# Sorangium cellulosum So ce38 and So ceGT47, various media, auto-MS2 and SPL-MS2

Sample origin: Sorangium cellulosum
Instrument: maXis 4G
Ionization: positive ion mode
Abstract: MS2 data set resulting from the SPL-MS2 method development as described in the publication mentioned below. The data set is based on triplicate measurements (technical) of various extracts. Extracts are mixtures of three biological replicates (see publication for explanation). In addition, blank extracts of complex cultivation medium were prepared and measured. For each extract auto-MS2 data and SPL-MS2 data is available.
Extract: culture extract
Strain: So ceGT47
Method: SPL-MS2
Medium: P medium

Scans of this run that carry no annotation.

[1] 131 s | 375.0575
166.0626|21
183.1516|20
211.1438|15
223.1556|42
228.1133|52
230.1510|33
231.1231|100
235.1194|36
238.1644|15
251.1511|26
273.1340|43
281.9079|19
284.1020|38
301.1296|63
330.1925|18
350.2005|18
366.1754|20
369.1965|17

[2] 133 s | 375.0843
221.1379|18
223.1546|34
228.1136|55
230.1487|25
231.1235|100
232.1280|18
235.1186|25
251.1502|41
273.1342|63
274.1352|18
277.1505|32
281.9078|53
282.1572|20
284.1026|60
301.1295|73
330.1922|31
349.1984|18
366.1773|20

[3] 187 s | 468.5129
172.1164|23
217.1363|100
218.1385|20
233.1282|20
245.1315|15
259.1497|12
261.1239|17
275.1354|14
278.1474|12
282.1469|12
303.1457|31
346.1789|60
346.6820|16
371.1896|12
400.1977|29
414.2083|13
417.2236|17
431.2354|18

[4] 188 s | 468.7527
217.1364|100
233.1295|26
251.1199|14
261.1224|17
303.1446|15
346.1792|65
346.6794|27
362.1660|12
375.2037|13
400.1971|22
404.2324|15
414.2074|14
415.2270|49
415.7276|37
416.2262|22
417.2238|32
431.2384|23
447.2451|14

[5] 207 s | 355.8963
166.0984|10
199.1807|13
211.1191|14
221.1045|11
235.0826|10
239.1137|62
245.1395|14
251.1504|20
263.1524|12
277.1733|14
280.1774|10
290.1615|50
291.1642|11
296.1353|100
297.1371|21
308.1722|49
309.1737|12
314.1450|80

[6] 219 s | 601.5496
223.1187|7
233.1641|24
234.1697|7
314.1710|15
373.8757|22
375.2038|7
390.7517|7
439.2448|12
448.7325|8
455.7553|7
474.2076|10
499.2590|34
499.7590|20
500.2614|13
500.7500|7
502.2796|8
560.2688|12
599.3292|100

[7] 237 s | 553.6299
211.1454|7
212.1036|6
213.0859|11
215.1386|6
229.1542|9
230.1135|100
231.1174|14
244.1288|14
245.1315|8
309.1436|4
329.1841|5

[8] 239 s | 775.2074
218.1376|6
278.1335|9
314.1705|6
326.7057|58
327.2073|16
440.2495|8
489.2684|7
579.7902|7
609.7910|8
615.2968|8
636.3124|6
652.4031|100
652.9019|6
653.4066|31
654.4081|10
677.8316|7
686.8370|9
687.8387|6

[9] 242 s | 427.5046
185.1646|13
215.1392|100
216.1427|11
328.2223|5

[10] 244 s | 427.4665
183.1467|4
185.1651|11
197.1325|4
211.1452|5
213.1582|6
215.1393|100
216.1429|16
245.1287|7
331.7019|6
397.2255|4
413.7314|37
414.2333|22
414.7314|6

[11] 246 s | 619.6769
212.1031|22
279.0973|8
296.1241|19
330.1448|5
376.1499|16
393.1773|100
394.1794|20

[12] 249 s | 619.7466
199.1817|4
212.1030|24
262.0718|5
279.0973|8
296.1234|20
297.1268|5
330.1460|6
376.1505|19
393.1764|100
394.1784|24
442.9248|5
483.2663|5
506.2590|4
515.2589|4
553.3351|5
583.9642|6
584.2997|6
600.3147|4

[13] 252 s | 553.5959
183.1495|6
211.1446|17
212.1033|33
229.1552|100
230.1582|11
267.1335|10
307.1757|5
308.1606|7
309.1455|16
325.1869|46
326.1714|14
343.1975|23
422.2381|5
423.2235|7
440.2501|45
441.2530|11
536.3068|8

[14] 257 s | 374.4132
170.1174|6
188.0713|6
197.1279|25
198.1127|22
199.1815|6
225.1228|47
226.1254|6
243.1340|100
244.1365|16
245.1284|5
245.1859|55
246.1901|8
311.1961|24
312.2005|10
328.2240|5
356.2185|10
357.2014|12
358.2046|5

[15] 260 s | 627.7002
217.1178|11
228.1346|16
234.1087|13
267.1489|99
268.1530|21
276.1352|9
295.1443|100
296.1472|21
304.1658|9
321.1582|9
333.1761|32
375.2029|15
394.2121|15
395.2113|8
423.2022|11
451.2320|15
494.2755|14
522.2683|15

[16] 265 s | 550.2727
213.1247|8
254.1496|10
315.1674|9
316.1665|6
325.2234|9
391.2490|32
391.7516|11
405.2463|10
405.7499|7
429.2462|8
443.2640|7
457.7684|100
458.2699|37
458.7700|16
503.3151|8
528.3513|8
538.3331|8
540.3097|12

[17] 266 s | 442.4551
182.0816|7
183.1498|15
211.1430|10
212.1483|19
215.1388|19
219.1493|11
229.1544|95
230.1579|56
231.1602|9
233.1645|51
234.1675|15
261.1603|10
326.2062|50
327.2102|100
328.2130|24
329.1489|22
330.1488|9
440.2914|9

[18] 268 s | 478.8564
185.1281|19
235.1194|46
240.1348|28
306.1534|22
314.1713|24
352.1620|62
357.2145|18
367.2060|18
377.2266|19
409.7474|44
410.2464|20
423.7443|56
428.2490|31
429.7282|19
449.2136|100
450.2145|24
474.2505|34
474.7515|20

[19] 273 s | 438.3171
169.0963|5
183.1503|14
211.1438|20
212.1469|4
213.1225|6
229.1551|68
230.1585|7
249.1240|9
251.1500|4
277.1211|4
325.2215|4
326.2072|100
327.2110|13
331.2343|4
430.2270|11

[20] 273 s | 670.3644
201.1239|8
212.1030|49
213.1065|10
229.1176|4
229.1548|100
230.1579|15
309.1437|6
326.1711|13
343.1972|13
423.2224|9
424.2270|5
440.2137|5
440.2499|88
441.2528|28
442.2521|5
445.2260|6
651.3333|4
668.3651|4

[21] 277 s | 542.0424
183.1130|26
186.1248|15
200.1392|29
203.1178|42
211.1069|19
228.1343|94
231.1724|17
251.1213|74
279.1162|15
283.1761|100
284.1787|22
343.1602|14
346.1794|22
396.2594|49
397.2634|15
398.2047|22
513.3382|73
514.3406|22

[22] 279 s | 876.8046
295.1395|11
313.1517|37
327.2024|9
330.1763|10
384.2261|34
412.2180|78
413.2204|26
525.3008|29
526.3048|11
613.3272|16
630.3434|100
631.3488|32
632.3505|14
658.3543|27
659.3552|12
672.3677|9
771.4348|22
772.4415|9

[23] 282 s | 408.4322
166.0863|17
186.0914|8
197.1289|18
198.1143|10
199.1150|4
225.1230|19
232.0972|9
233.1668|5
243.1340|100
244.1366|16
279.1695|44
280.1731|13
345.1805|14
377.7112|43
378.2119|22
378.7139|12
390.2001|8
391.1865|5

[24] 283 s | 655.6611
201.1065|30
229.1010|47
276.1704|49
288.1381|17
299.1352|27
330.1475|26
348.1582|100
407.2116|41
412.2165|32
472.7363|22
473.2357|23
481.7401|18
521.2599|17
530.2678|21
538.2619|19
556.2712|24
557.7890|17
558.2908|24

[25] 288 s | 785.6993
254.1481|8
271.1385|8
329.1815|100
330.1844|17
358.1509|10
368.1890|7
429.2248|13
430.2244|11
439.2278|11
457.2170|23
554.2706|7
570.3229|25
571.3282|12
710.3621|16
773.4293|7
782.4669|8
783.4186|8
783.4741|8

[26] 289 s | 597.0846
183.1499|10
199.1808|12
203.1410|5
211.1441|28
227.1767|19
282.1807|9
298.2112|16
300.1913|100
301.1955|15
310.1775|4
371.2279|36
372.2319|7
395.2645|7

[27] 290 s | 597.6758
169.0965|7
183.1501|17
199.1804|12
211.1444|24
215.1386|7
227.1750|20
282.1815|12
298.2154|10
300.1920|100
301.1937|15
352.1854|9
371.2299|43
513.7791|9
532.5992|8
561.9868|15
562.3174|9
562.6506|17
580.2984|7

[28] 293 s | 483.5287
183.1493|17
211.1443|40
215.1393|100
216.1427|19
229.1566|9
294.1825|11
308.1971|21
312.1923|10
313.1484|10
345.2037|10
391.2335|18
396.2191|8
409.2419|24
410.2450|8
421.2805|11
426.2687|16
440.2481|16
469.2152|9

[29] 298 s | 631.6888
207.1127|25
235.1077|81
236.1111|13
254.1503|7
287.1703|6
311.1701|7
348.1914|12
391.2508|14
391.7517|6
405.2485|6
448.7637|9
457.7690|100
458.2705|45
458.7717|14
514.3092|23
514.8137|9
540.3131|13
556.3438|13

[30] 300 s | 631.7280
207.1131|30
235.1082|64
236.1110|12
254.1496|12
348.1918|10
391.2483|17
457.7691|100
458.2697|74
458.7689|16
459.2720|8
483.2865|13
483.7891|8
514.3104|24
514.8114|12
515.3121|8
540.3093|25
556.3450|10
587.6681|7

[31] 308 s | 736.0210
242.1488|16
262.1188|13
333.1554|19
361.2215|24
375.2037|18
389.2161|14
401.2179|15
418.2440|31
446.2373|38
531.3266|33
602.3033|17
660.3673|14
666.3207|100
666.8229|82
667.3221|45
685.0154|17
685.3501|14
717.3933|21

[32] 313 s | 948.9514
254.1495|8
329.1821|100
330.1848|13
429.2238|7
434.2034|7
457.2169|10
461.2159|7
515.2598|14
521.2139|20
575.2631|7
592.2867|65
593.2894|30
620.2816|74
621.2844|32
622.2877|7
717.3310|6
873.4251|20
874.4293|10

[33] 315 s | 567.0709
214.1199|49
228.1334|50
245.1309|56
302.1152|84
441.2439|50
458.1992|59
460.1841|52
474.2225|53
474.7313|53
505.7806|50
518.5478|50
524.2846|49
534.8156|54
547.7991|56
556.6615|99
556.9923|99
557.3287|100
564.2516|49

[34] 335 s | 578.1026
185.0928|10
186.1235|13
187.1451|20
215.1381|23
229.1545|21
260.1962|15
280.1674|10
298.1761|15
317.2194|21
326.2080|25
327.2077|10
413.2013|16
416.2855|17
471.2859|100
471.7888|34
472.2908|21
513.3031|10
526.2872|18

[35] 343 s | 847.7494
205.0985|39
258.1075|33
318.1828|69
322.1400|39
419.2269|45
550.7908|49
593.3268|32
611.3182|51
634.3354|47
639.3117|48
711.3467|33
745.3843|100
747.3802|32
786.3759|64
838.4102|61
838.9057|39
845.4382|43
845.7844|60

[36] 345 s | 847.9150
205.0963|13
227.1768|52
228.1781|13
275.1362|16
318.1815|15
322.1387|9
401.2169|10
419.2291|21
507.2586|16
611.3156|11
621.2505|10
630.3530|14
639.3116|15
745.3814|44
746.3792|9
838.4094|10
838.9070|15
847.9161|100

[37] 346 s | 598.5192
226.9760|18
227.1762|33
270.0297|27
280.0865|31
283.0359|22
284.0454|73
298.0976|13
326.0926|41
327.0999|86
328.1040|14
345.1110|15
372.0969|100
373.1006|25
450.1898|16
463.1980|26
506.2529|22
507.2594|16
509.2062|26

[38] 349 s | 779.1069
325.1042|8
326.0919|17
327.0999|100
328.1015|18
329.1005|7
345.1111|13
450.1926|11
463.1982|13
506.2525|23
507.2618|65
508.2631|15
509.2037|16
509.2627|18
525.2723|26
552.2586|33
553.2649|21
554.2693|9
570.2688|8

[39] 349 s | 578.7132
185.0934|8
186.1240|13
187.1446|19
215.1394|20
298.1749|9
316.1497|20
317.2180|26
326.2069|17
413.2019|44
414.2064|14
414.7454|11
416.2869|11
429.2333|9
471.2858|100
471.7876|50
472.2893|18
498.2914|14
526.2854|16

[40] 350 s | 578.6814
185.0919|11
186.1256|10
187.1447|22
215.1389|21
280.1644|9
316.1507|24
317.2175|24
326.2066|15
413.2027|58
414.2047|12
414.7430|9
416.2843|11
471.2863|100
471.7889|46
472.2894|18
498.2906|21
521.8074|9
526.2840|23

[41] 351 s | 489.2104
170.0611|10
199.1822|14
211.1463|8
227.1747|23
228.1811|6
233.1626|12
244.1288|8
245.1313|7
259.2376|8
261.1599|15
263.1392|100
264.1398|18
302.1501|24
376.2242|9
377.2221|8
471.2853|43
471.7879|12
472.2906|13

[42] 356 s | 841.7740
254.1499|16
288.1910|6
372.2020|12
400.1980|10
421.2276|5
442.2654|100
443.2670|24
454.2407|5
489.3060|5
497.2454|6
554.2701|9
574.3003|5
625.3444|7
653.3373|16
691.8636|5
692.3649|7
692.8677|5
812.4059|5

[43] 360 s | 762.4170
169.0983|8
199.1803|10
227.1758|34
228.1789|6
244.1282|6
258.1445|100
259.1478|16
326.2060|8
329.2239|7
374.2429|73
375.2470|18
389.1832|18
429.2853|11
476.7685|5
477.2904|7
505.2812|15
506.2879|6
762.4224|13

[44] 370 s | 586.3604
199.1798|15
201.1055|30
211.1436|16
227.1747|9
229.0999|76
230.1115|6
233.1658|6
244.1296|5
245.1287|7
247.1120|8
263.1422|21
324.2238|10
360.1943|100
361.1972|24
362.1914|7
376.2228|14
473.2730|10
568.6868|7

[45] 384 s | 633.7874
171.1130|13
197.1289|5
199.1814|6
214.1552|9
227.1753|13
242.1499|100
243.1531|12
279.1694|18
280.1722|4
284.1966|8
310.2112|6
327.2389|66
328.2409|14
355.2340|73
356.2367|19
440.3217|20
468.3173|19
469.3209|5

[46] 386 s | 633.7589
171.1122|8
197.1258|5
199.1814|7
227.1757|8
242.1499|100
243.1521|9
279.1696|16
284.1962|7
310.2113|5
327.2384|68
328.2401|10
355.2331|64
356.2365|19
392.2539|5
423.2969|6
440.3221|15
441.3267|6
468.3162|17

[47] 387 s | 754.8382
199.1808|46
227.1750|79
262.1179|32
267.1335|59
284.1969|85
306.1446|60
324.1561|50
335.1708|33
345.1551|34
363.1650|100
375.2019|36
403.2685|76
416.1929|29
431.2641|34
453.2121|41
510.2322|90
528.2455|64
736.4001|55

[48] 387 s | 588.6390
199.1816|9
217.1335|36
218.1350|6
245.1276|55
246.1323|7
265.1539|33
324.2266|4
328.2213|5
344.1958|5
362.2072|100
363.2095|37
364.2133|7
475.2886|6
586.3622|4

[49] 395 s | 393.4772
207.2109|60
208.2150|12
225.2216|100
226.2255|16
243.2364|6
303.2310|9
321.2438|5

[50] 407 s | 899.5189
211.1459|33
227.1025|15
241.1903|28
282.1810|13
324.2279|48
367.2715|19
392.1812|100
393.1829|32
395.2643|40
437.3154|15
480.3524|22
505.2631|16
508.3476|54
509.3517|13
714.3827|13
715.3976|40
716.3993|14
899.5211|40

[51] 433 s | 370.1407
208.0787|100
209.0822|11
237.1018|7
265.0999|9
366.2739|9

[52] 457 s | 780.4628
227.1753|13
242.1500|63
261.1601|20
313.1545|20
327.2390|68
355.2336|100
356.2357|20
389.2177|21
426.2349|15
440.3210|22
468.3181|64
502.3016|36
587.3886|14
610.3645|18
610.6136|20
615.3884|25
616.3916|15
780.4614|60

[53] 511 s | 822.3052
188.0565|7
236.1106|63
237.1131|10
293.0981|72
293.1319|100
294.1003|11
294.1354|20
295.1339|6
311.1085|21
380.1633|14
398.1736|14
530.1826|9
567.2101|41
568.2147|12
585.2208|64
586.2229|26
587.2230|10
603.2291|6

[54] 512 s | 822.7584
188.0560|7
236.1105|68
237.1124|9
275.0883|7
293.0978|100
293.1317|89
294.1008|13
294.1344|22
311.1084|22
380.1631|13
398.1738|12
530.1804|7
567.2104|38
568.2141|11
585.2219|73
586.2242|21
587.2220|6
603.2334|10

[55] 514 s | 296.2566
235.1787|100

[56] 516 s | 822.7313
236.1109|63
237.1124|11
293.0984|83
293.1319|100
294.1005|13
294.1354|21
311.1080|21
332.1071|8
380.1625|12
398.1757|8
399.1750|7
530.1821|9
567.2106|45
568.2139|13
585.2217|90
586.2224|28
587.2224|10
603.2326|13

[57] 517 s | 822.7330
236.1105|61
237.1158|8
250.1263|7
293.0982|67
293.1321|100
294.1009|10
294.1352|15
311.1082|11
332.1078|7
380.1642|13
567.2094|46
568.2142|14
578.3800|7
585.2214|88
586.2231|32
587.2288|7
603.2330|8
737.1244|7

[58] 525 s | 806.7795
188.0566|11
216.0868|7
236.1104|62
237.1133|10
277.1029|68
278.1068|8
293.1316|100
294.1350|19
295.1139|11
364.1678|9
382.1781|21
496.1750|5
508.2087|11
551.2127|6
569.2271|65
570.2291|22
571.2267|7
587.2383|6

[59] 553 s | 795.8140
236.1111|85
237.1138|13
293.1324|100
294.1345|18
380.1637|19
398.1743|25
399.1764|5

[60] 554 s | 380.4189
236.1110|100
236.1642|8
237.1129|24
238.1057|12
293.1315|67
294.1337|11
295.1288|11

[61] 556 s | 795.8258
236.1106|100
237.1142|17
293.1320|93
294.1350|18
380.1645|20
381.1657|5
398.1747|19
399.1780|6

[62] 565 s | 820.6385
216.0878|7
250.1257|53
251.1302|19
259.0936|9
277.1022|65
278.1050|6
289.3143|5
295.1151|6
307.1474|100
308.1490|17
378.1798|7
396.1945|20
522.2266|8
565.2324|5
583.2426|66
584.2460|35
585.2389|8
601.2558|13

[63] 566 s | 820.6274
216.0886|6
250.1263|59
251.1307|8
277.1031|61
295.1122|9
307.1467|100
308.1498|16
309.1459|6
378.1831|9
396.1951|23
397.1968|8
522.2241|11
523.2278|6
540.2368|6
583.2424|63
584.2449|22
585.2390|9
601.2517|8

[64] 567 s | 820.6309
250.1259|65
251.1296|10
277.1035|59
295.1116|9
307.1474|100
308.1493|27
378.1818|9
396.1946|25
397.1985|9
522.2187|11
523.2271|9
561.9399|7
583.2408|71
584.2460|27
585.2474|15
665.0321|9
723.6516|8
796.6469|8

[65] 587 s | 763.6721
236.1108|100
237.1137|15
238.1069|6
254.1212|6
293.1323|89
294.1349|18
295.1302|5
382.1801|30
383.1816|7

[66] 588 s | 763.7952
236.1105|100
237.1138|18
238.1061|5
254.1214|4
293.1322|97
294.1350|18
295.1288|7
382.1792|34
383.1816|8

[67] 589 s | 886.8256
236.1108|55
237.1128|11
254.1217|6
293.1319|100
294.1368|13
295.1301|5
382.1799|46
383.1837|13

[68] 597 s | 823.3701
250.1263|91
251.1290|15
252.1240|8
307.1477|100
308.1510|20
309.1432|6
394.1790|24
395.1806|8
412.1898|26
413.1921|9

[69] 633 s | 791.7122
155.0702|15
241.1080|10
250.1264|100
251.1304|19
252.1254|10
259.1196|13
260.1196|6
268.1360|7
307.1473|93
308.1508|23
309.1433|9
327.1430|7
328.1500|6
345.1532|7
387.3212|8
396.1953|30
397.1994|8
431.1920|9

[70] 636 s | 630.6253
250.1257|100
251.1292|18
266.1197|13
268.1366|22
278.1215|17
296.1341|17
309.1881|15
316.2832|15
372.1972|15
442.2051|24
460.2137|42
558.3031|16
576.3116|14
594.3223|36
595.3237|16
612.3348|72
613.3359|29
614.3312|15

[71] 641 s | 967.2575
438.3001|13
439.2999|4
456.3112|60
457.3138|22
474.3222|100
475.3246|30
476.3275|6

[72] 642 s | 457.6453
169.1003|39
197.1303|48
207.1169|43
209.1325|47
211.1466|66
221.1171|52
223.1472|54
224.1285|55
237.1611|42
249.1624|45
269.1562|48
291.1744|42
304.1920|43
311.2366|50
327.1955|54
332.2238|81
438.2993|90
439.2848|100

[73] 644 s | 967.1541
438.2999|12
456.3112|59
457.3143|18
474.3223|100
475.3248|29
476.3272|5

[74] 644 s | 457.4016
171.1195|37
183.1155|25
189.1304|29
193.1031|26
205.1587|26
209.1309|32
213.1645|36
225.1634|30
249.1638|25
292.1393|31
332.2223|29
342.2061|30
368.2917|29
394.3116|50
420.2862|28
438.2983|100
439.2835|42
439.3065|62
